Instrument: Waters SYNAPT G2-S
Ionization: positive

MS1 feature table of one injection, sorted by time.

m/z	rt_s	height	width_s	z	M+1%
713.519	1686	6.2e2	7	-	-
507.545	1686	8.0e2	4	-	-
469.328	1686	7.2e2	4	-	-
604.603	1686	7.2e2	10	-	-
367.332	1686	6.8e2	2	-	-
561.558	1686	6.0e2	13	-	-
682.594	1686	9.8e2	6	-	-
214.916	1686	6.4e2	6	-	-
613.176	1687	6.7e2	12	-	-
835.239	1687	8.5e2	6	-	-
514.526	1687	7.2e2	4	-	-
787.663	1688	1.1e3	15	-	-
531.511	1688	8.9e2	19	1	27
480.522	1688	8.2e2	10	-	-
527.478	1689	8.1e2	10	1	35
494.500	1689	6.7e2	10	-	-
536.157	1689	6.6e2	13	-	-
480.485	1690	9.3e2	10	-	-
486.500	1691	8.0e2	9	-	-
604.598	1691	6.2e2	7	-	-
455.312	1692	7.5e2	5	-	-
507.549	1692	9.9e2	13	-	-
241.236	1692	9.8e2	25	-	-
214.917	1692	6.4e2	6	-	-
464.360	1692	6.8e2	9	1	43
343.295	1694	7.6e2	12	-	-
713.511	1694	7.6e2	3	-	-
687.555	1694	1.0e3	3	1	40
673.553	1694	9.8e2	15	1	34
329.317	1694	6.9e2	6	-	-
279.093	1694	6.8e2	13	-	-
661.536	1695	7.2e2	6	-	-
515.483	1695	6.1e2	6	-	-
171.138	1695	8.3e2	7	-	-
514.525	1695	7.3e2	6	-	-
296.294	1695	6.5e2	4	-	-
696.543	1695	6.2e2	6	-	-
787.669	1696	1.1e3	20	-	-
464.355	1696	7.7e2	13	-	-
703.544	1696	6.9e2	2	-	-
